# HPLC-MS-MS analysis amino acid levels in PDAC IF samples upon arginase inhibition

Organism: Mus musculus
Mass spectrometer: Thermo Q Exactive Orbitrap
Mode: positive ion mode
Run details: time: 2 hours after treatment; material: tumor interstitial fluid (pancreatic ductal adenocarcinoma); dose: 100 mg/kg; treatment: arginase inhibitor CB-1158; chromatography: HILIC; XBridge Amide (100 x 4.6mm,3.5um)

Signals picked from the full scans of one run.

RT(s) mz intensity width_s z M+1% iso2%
400 184.045 1.6e5 22 - - -
400 360.958 1.6e5 13 - - -
400 260.044 1.6e5 22 - - -
400 173.117 1.6e5 7 - - -
400 295.034 1.5e5 7 - - -
400 376.932 1.4e5 14 - - -
400 354.941 1.3e5 16 - - -
400 169.133 1.1e5 11 - - -
400 224.088 1.1e5 19 - - -
400 214.955 1.1e5 7 - - -
400 98.975 1.1e5 45 - - -
400 177.074 1.1e5 9 - - -
400 332.990 1.1e5 6 - - -
400 160.025 9.9e4 9 - - -
400 180.042 9.9e4 10 - - -
400 288.060 9.5e4 6 - - -
400 338.966 9.3e4 17 - - -
400 317.016 8.4e4 6 - - -
400 247.003 8.2e4 13 - - -
400 259.060 7.9e4 23 - - -
400 221.163 7.3e4 12 - - -
400 102.091 7.1e4 60 - - -
400 227.970 6.9e4 9 - - -
400 256.973 6.7e4 19 - - -
400 180.032 6.7e4 10 - - -
400 280.953 6.3e4 14 - - -
400 243.944 5.9e4 9 - - -
400 148.042 5.8e4 13 - - -
400 420.969 5.2e4 13 - - -
400 260.063 5.2e4 6 - - -
400 161.992 5.0e4 16 - - -
400 332.322 4.9e4 11 - - -
400 204.016 4.7e4 23 - - -
400 338.976 4.6e4 13 - - -
400 110.060 4.3e4 94 - - -
400 319.981 4.3e4 10 - - -
400 149.071 4.1e4 72 - - -
400 340.187 3.9e4 6 - - -
400 304.007 3.8e4 9 - - -
400 201.123 3.8e4 9 - - -
402 115.063 2.2e5 9 - - -
402 206.027 1.3e5 19 - - -
402 146.117 9.4e4 15 - - -
402 495.240 8.5e4 6 - - -
402 124.024 6.5e4 20 - - -
402 245.042 5.3e4 24 - - -
402 119.035 5.1e4 7 - - -
402 323.002 4.6e4 10 - - -
402 82.026 4.0e4 33 - - -
403 96.922 8.8e5 9 - - -
403 153.090 8.7e5 7 - - -
403 121.040 3.1e5 13 - - -
403 155.087 2.5e5 9 - - -
403 467.188 2.3e5 6 - - -
403 98.919 2.2e5 17 - - -
403 213.934 2.2e5 9 - - -
403 129.102 2.1e5 44 - - -
403 339.017 1.8e5 23 - - -
403 114.127 1.5e5 7 - - -
403 197.960 1.5e5 7 - - -
403 196.096 1.4e5 7 - - -
403 114.062 1.4e5 9 - - -
403 490.285 1.1e5 7 - - -
403 188.128 1.1e5 9 - - -
403 170.117 9.0e4 13 - - -
403 86.071 7.9e4 10 - - -
403 215.931 7.6e4 9 - - -
403 323.039 7.0e4 22 - - -
403 137.107 6.2e4 10 - - -
403 158.996 5.8e4 39 - - -
403 178.123 5.5e4 13 - - -
403 312.264 5.1e4 6 - - -
403 235.180 4.8e4 6 - - -
403 125.107 4.2e4 55 - - -
403 137.948 4.2e4 14 - - -
403 154.086 4.2e4 13 - - -
403 76.076 4.2e4 54 - - -
403 101.107 3.9e4 10 - - -
403 358.011 3.9e4 19 - - -
405 124.087 8.7e5 9 - - -
405 345.249 8.4e5 4 - - -
405 117.113 7.4e5 7 - - -
405 210.133 6.9e5 7 - - -
405 166.072 4.2e5 9 - - -
405 446.259 3.4e5 6 - - -
405 80.948 3.2e5 12 - - -
405 126.066 2.2e5 7 - - -
405 236.150 2.0e5 6 - - -
405 111.092 2.0e5 39 - - -
405 188.107 1.9e5 9 - - -
405 274.164 1.6e5 6 - - -
405 242.113 1.6e5 7 - - -
405 230.916 1.5e5 4 - - -
405 407.188 1.3e5 4 - - -
405 238.987 1.2e5 7 - - -
405 214.942 1.1e5 6 - - -
405 182.048 9.4e4 12 - - -
405 121.974 8.7e4 12 - - -
405 232.913 8.3e4 4 - - -
405 300.180 8.0e4 6 - - -
405 189.890 7.5e4 4 - - -
405 261.131 7.4e4 32 - - -
405 162.112 7.3e4 6 - - -
405 254.961 7.2e4 13 - - -
405 89.071 7.0e4 51 - - -
405 216.940 7.0e4 4 - - -
405 305.157 5.5e4 9 - - -
405 196.006 4.9e4 14 - - -
405 282.013 4.7e4 17 - - -
405 300.201 4.7e4 22 - - -
405 136.112 4.5e4 27 - - -
405 176.128 4.2e4 6 - - -
406 198.010 6.1e5 11 1 6 31
406 240.101 4.1e5 9 1 17 -
406 113.107 3.6e5 26 - - -
406 209.987 2.7e5 9 - - -
406 156.984 2.4e5 12 - - -
406 402.232 2.3e5 7 - - -
406 211.984 1.9e5 11 - - -
406 168.960 1.2e5 11 - - -
406 287.196 1.0e5 7 - - -
406 298.114 9.8e4 10 - - -
406 170.957 8.4e4 11 - - -
406 158.981 6.8e4 11 - - -
406 118.123 4.6e4 11 - - -
406 216.021 4.1e4 11 - - -
406 213.981 3.5e4 6 - - -
408 263.139 5.1e4 8 - - -
408 218.082 4.9e4 8 - - -
408 122.073 4.8e4 6 - - -
408 191.132 4.8e4 6 - - -
408 181.052 4.1e4 8 - - -
409 150.106 3.9e4 6 - - -
411 116.107 2.5e5 15 - - -
411 155.118 6.2e4 22 - - -
412 244.154 2.3e5 11 1 12 -
412 358.206 1.2e5 8 1 14 -
412 350.180 4.0e4 9 - - -
412 259.103 3.6e4 9 - - -
414 112.050 6.1e5 9 1 5 -
414 228.098 2.6e5 9 1 9 -
414 196.133 2.6e5 8 1 9 -
416 314.180 1.2e5 11 - - -
416 411.117 6.5e4 10 - - -
416 167.081 3.7e4 17 - - -
417 102.128 3.5e5 9 1 6 -
417 177.043 2.2e5 14 - - -
417 179.040 2.1e5 14 - - -
417 128.143 1.5e5 9 - - -
417 232.164 6.8e4 9 - - -
417 283.049 6.3e4 12 - - -
417 99.092 5.2e4 12 - - -
417 232.138 4.4e4 6 - - -
417 88.064 3.5e4 11 - - -
419 338.049 2.9e5 12 - - -
419 340.046 2.1e5 12 - - -
419 336.052 1.8e5 12 - - -
419 173.081 1.5e5 9 - - -
419 285.046 1.0e5 12 - - -
419 342.044 7.4e4 11 - - -
419 287.044 5.8e4 12 - - -
419 159.051 4.7e4 8 - - -
420 135.066 1.6e5 16 - - -
420 173.092 1.3e5 11 - - -
420 171.076 1.1e5 20 - - -
420 364.196 9.9e4 17 - - -
420 114.055 7.5e4 41 - - -
420 186.112 7.5e4 23 - - -
420 233.152 7.1e4 11 - - -
420 172.169 5.7e4 11 - - -
420 124.039 3.4e4 9 - - -
422 130.050 6.5e5 15 1 7 -
422 144.065 3.6e5 16 1 7 -
422 147.076 2.8e5 15 - - -
422 158.081 2.7e5 18 - - -
422 191.048 2.6e5 7 - - -
422 159.076 1.7e5 16 - - -
422 120.069 1.2e5 22 - - -
422 148.060 1.0e5 20 - - -
422 201.112 9.5e4 28 - - -
422 232.170 4.2e4 11 - - -
422 161.092 4.1e4 11 - - -
422 189.087 3.5e4 8 - - -
423 138.043 4.9e5 7 - - -
423 270.154 3.1e5 7 - - -
423 253.128 1.6e5 7 - - -
423 169.061 1.5e5 7 - - -
423 222.097 1.4e5 18 - - -
423 174.091 1.2e5 7 - - -
423 130.061 1.1e5 6 - - -
423 285.082 8.5e4 7 - - -
423 88.021 8.4e4 4 - - -
423 178.072 8.4e4 6 - - -
423 138.034 8.3e4 4 - - -
423 190.107 8.3e4 20 - - -
423 206.084 7.7e4 11 - - -
423 152.070 7.6e4 15 - - -
423 432.237 6.9e4 4 - - -
423 127.073 6.8e4 18 - - -
423 182.081 6.6e4 13 - - -
423 146.027 6.2e4 9 - - -
423 175.054 4.6e4 6 - - -
425 275.110 3.3e5 6 - - -
425 444.193 3.1e5 4 - - -
425 473.263 2.7e5 6 - - -
425 60.064 1.9e5 28 - - -
425 270.085 1.8e5 6 - - -
425 185.164 1.6e5 17 - - -
425 133.117 1.5e5 7 - - -
425 143.118 1.5e5 10 - - -
425 219.079 1.3e5 7 - - -
425 204.087 9.8e4 16 - - -
425 346.221 8.8e4 6 - - -
425 177.102 8.6e4 10 - - -
425 372.248 6.1e4 6 - - -
425 126.066 6.0e4 10 - - -
425 154.086 5.4e4 13 - - -
425 186.076 4.7e4 15 - - -
425 186.058 4.4e4 6 - - -
426 206.095 2.6e5 7 - - -
426 128.107 2.4e5 17 - - -
426 385.316 2.2e5 7 - - -
426 248.169 1.9e5 28 - - -
426 262.201 1.9e5 28 - - -
426 274.164 1.5e5 7 - - -
426 371.300 1.3e5 8 - - -
426 332.096 1.2e5 7 - - -
426 170.060 1.2e5 10 - - -
426 213.934 9.5e4 41 - - -
426 436.253 8.4e4 40 - - -
426 198.095 7.5e4 7 - - -
426 338.967 7.4e4 6 - - -
426 84.044 6.7e4 43 - - -
426 365.001 6.6e4 7 - - -
426 260.149 6.1e4 7 - - -
426 185.128 6.1e4 13 - - -
426 143.073 6.0e4 9 - - -
426 110.060 6.0e4 12 - - -
426 182.025 4.2e4 13 - - -
427 402.211 6.9e5 7 1 23 -
427 146.060 5.1e5 10 - - -
427 159.091 4.4e5 10 - - -
427 152.107 3.8e5 10 - - -
427 144.080 3.4e5 10 - - -
427 265.034 2.7e5 8 - - -
427 303.065 2.5e5 7 - - -
427 274.081 2.4e5 8 - - -
427 249.061 2.4e5 7 - - -
427 132.081 2.4e5 11 - - -
427 114.072 1.9e5 8 - - -
427 246.206 1.6e5 31 - - -
427 190.086 1.6e5 10 - - -
427 264.054 1.5e5 7 - - -
427 346.330 1.3e5 30 - - -
427 121.974 8.4e4 41 - - -
427 326.145 8.1e4 7 - - -
427 98.975 6.6e4 11 - - -
429 169.084 7.7e5 8 - - -
429 111.081 7.2e5 8 - - -
429 217.140 7.1e5 7 - - -
429 130.065 6.3e5 13 1 10 20
429 243.053 5.1e5 10 - - -
429 118.065 4.6e5 10 - - -
429 190.996 4.2e5 8 - - -
429 199.116 3.7e5 7 - - -
429 229.154 3.4e5 13 - - -
429 140.079 3.2e5 10 - - -
429 158.090 3.1e5 10 - - -
429 167.083 3.1e5 7 - - -
429 207.112 3.1e5 7 - - -
429 149.059 3.0e5 8 - - -
429 174.107 3.0e5 8 - - -
429 236.051 2.7e5 8 - - -
429 131.049 2.2e5 11 - - -
429 226.024 1.8e5 7 - - -
429 289.186 1.5e5 8 - - -
429 103.054 1.4e5 8 - - -
429 210.049 1.4e5 10 - - -
429 197.960 1.0e5 15 - - -
429 231.134 9.3e4 10 - - -
429 83.058 8.9e4 18 - - -
429 174.113 8.9e4 19 - - -
429 244.190 8.3e4 30 - - -
429 281.009 8.0e4 10 - - -
429 107.049 7.0e4 7 - - -
429 287.125 6.8e4 10 - - -
429 83.062 6.7e4 14 - - -
429 202.107 5.7e4 13 - - -
429 238.987 5.3e4 11 - - -
429 189.067 5.2e4 7 - - -
429 225.189 4.6e4 10 - - -
429 420.318 3.9e4 11 - - -
430 180.145 8.0e5 18 - - -
430 242.099 7.4e5 10 - - -
430 258.073 5.7e5 8 - - -
430 209.102 4.0e5 8 - - -
430 231.084 2.9e5 8 - - -
430 132.093 2.4e5 14 - - -
430 226.128 2.3e5 8 - - -
430 132.118 2.3e5 5 - - -
430 278.170 2.0e5 10 - - -
430 247.057 1.9e5 8 - - -
430 139.136 1.8e5 7 - - -
430 170.081 1.7e5 13 - - -
430 197.176 9.6e4 15 - - -
430 219.122 8.7e4 35 - - -
430 312.037 7.9e4 7 - - -
430 294.009 7.7e4 8 - - -
430 194.128 7.1e4 10 - - -
430 156.102 6.9e4 17 - - -
432 139.123 8.9e5 21 - - -
432 139.179 2.3e5 21 - - -
432 170.128 2.1e5 16 - - -
432 160.097 1.2e5 32 - - -
432 454.744 7.9e4 14 - - -
432 170.854 7.6e4 17 - - -
432 168.949 6.5e4 31 - - -
432 123.091 6.1e4 21 - - -
433 339.132 6.4e5 10 - - -
433 140.125 5.4e5 10 - - -
433 317.217 5.0e5 8 - - -
433 101.107 4.6e5 11 - - -
433 80.948 4.2e5 44 - - -
433 473.264 3.9e5 10 - - -
433 155.087 3.6e5 17 - - -
433 175.001 3.6e5 8 - - -
433 139.110 3.2e5 20 - - -
433 305.162 3.0e5 7 - - -
433 192.065 2.0e5 10 - - -
433 415.210 1.9e5 6 - - -
433 418.205 1.9e5 8 - - -
433 140.108 1.8e5 31 - - -
433 408.177 1.5e5 8 - - -
433 227.175 1.3e5 8 - - -
433 255.119 1.3e5 8 - - -
433 136.076 9.1e4 14 - - -
433 410.718 8.4e4 13 - - -
433 192.003 6.5e4 8 - - -
433 87.092 6.2e4 13 - - -
433 135.088 5.1e4 32 - - -
433 120.056 5.0e4 8 - - -
433 230.033 4.4e4 8 - - -
434 139.125 7.6e5 8 - - -
434 259.165 3.1e5 10 - - -
434 139.127 3.1e5 21 - - -
434 139.109 2.3e5 20 - - -
434 139.138 2.0e5 21 - - -
434 332.146 1.9e5 10 - - -
434 387.213 1.5e5 10 - - -
434 279.133 1.4e5 14 - - -
434 139.130 1.2e5 8 - - -
434 259.105 1.1e5 7 - - -
434 200.164 1.0e5 27 - - -
434 98.984 8.3e4 11 - - -
434 180.101 6.9e4 21 - - -
434 345.020 5.3e4 10 - - -
434 125.107 4.2e4 18 - - -
434 115.050 3.4e4 17 - - -
436 146.117 4.7e5 10 - - -
436 318.190 2.7e5 13 - - -
436 223.034 2.6e5 10 - - -
436 260.990 2.1e5 10 - - -
436 139.101 1.8e5 10 - - -
436 339.163 1.4e5 8 - - -
436 245.016 1.3e5 10 - - -
436 152.975 7.6e4 27 - - -
437 287.062 7.0e5 16 1 13 -
437 166.950 5.1e5 15 - - -
437 319.010 4.4e5 20 1 9 16
437 301.152 2.9e5 14 - - -
437 485.190 1.8e5 11 - - -
437 187.036 1.6e5 13 - - -
437 412.140 1.3e5 15 - - -
437 217.118 1.1e5 8 - - -
437 140.010 8.3e4 11 - - -
437 360.995 8.1e4 10 - - -
437 376.968 6.7e4 14 - - -
439 230.138 7.9e5 7 1 16 -
439 487.177 5.6e5 7 1 20 -
439 124.087 3.5e5 21 - - -
439 273.048 3.2e5 10 - - -
439 139.099 2.4e5 10 - - -
439 331.988 2.2e5 8 3 63 -
439 132.084 2.1e5 18 - - -
439 470.369 1.7e5 10 - - -
439 219.136 1.3e5 7 - - -
439 125.071 1.2e5 53 - - -
439 182.102 1.1e5 8 - - -
439 240.120 1.1e5 10 - - -
439 102.091 1.1e5 18 - - -
439 375.097 8.5e4 11 - - -
439 159.065 7.5e4 7 - - -
439 217.068 7.1e4 8 - - -
439 257.074 6.4e4 6 - - -
439 147.112 6.3e4 30 - - -
439 260.125 5.6e4 13 - - -
439 434.121 5.4e4 8 - - -
439 239.148 5.3e4 23 - - -
439 225.189 5.3e4 18 - - -
439 60.774 4.9e4 8 - - -
